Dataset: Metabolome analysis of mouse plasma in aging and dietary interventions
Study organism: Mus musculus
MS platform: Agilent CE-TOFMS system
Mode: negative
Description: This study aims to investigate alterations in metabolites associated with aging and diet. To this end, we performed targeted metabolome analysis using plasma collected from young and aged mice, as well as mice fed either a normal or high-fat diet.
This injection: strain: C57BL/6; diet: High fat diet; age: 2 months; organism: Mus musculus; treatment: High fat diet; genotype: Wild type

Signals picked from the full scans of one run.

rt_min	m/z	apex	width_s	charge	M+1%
12.69	61.595	1.7e3	9	-	-
12.70	168.992	1.5e3	3	-	-
12.71	121.650	1.6e3	5	-	-
12.72	123.993	1.9e3	10	-	-
12.73	120.984	2.5e3	5	-	-
12.74	58.744	4.2e3	6	-	-
12.74	92.576	1.5e3	10	-	-
12.75	120.581	3.7e3	4	-	-
12.75	60.867	3.0e3	10	-	-
12.75	118.293	2.2e3	5	-	-
12.75	61.924	1.4e3	5	-	-
12.78	92.132	8.2e3	11	-	-
12.78	60.799	2.8e3	5	-	-
12.78	61.317	2.1e3	11	-	-
12.78	92.587	1.4e3	7	-	-
12.80	60.636	3.6e3	7	-	-
12.80	92.292	2.8e3	7	-	-
12.80	92.313	2.5e3	7	-	-
12.80	61.272	2.4e3	6	-	-
12.80	118.122	2.2e3	10	-	-
12.80	118.539	2.0e3	7	-	-
12.80	150.048	1.6e3	17	-	-
12.80	61.783	1.4e3	5	-	-
12.82	77.997	3.3e3	182	-	-
12.83	60.582	3.6e3	4	-	-
12.83	121.624	1.7e3	6	-	-
12.84	106.021	2.0e3	9	-	-
12.87	60.527	4.1e3	3	-	-
12.88	121.932	1.4e3	6	-	-
12.89	120.242	6.2e3	6	-	-
12.89	120.977	2.6e3	8	-	-
12.90	92.381	2.2e3	6	-	-
12.90	210.026	1.9e3	3	-	-
12.90	152.064	1.9e3	54	-	-
12.91	61.536	1.7e3	8	-	-
12.91	62.112	1.4e3	10	-	-
12.92	58.834	4.4e3	5	-	-
12.93	61.249	2.2e3	8	-	-
12.93	118.021	2.0e3	8	-	-
12.93	118.856	1.7e3	7	-	-
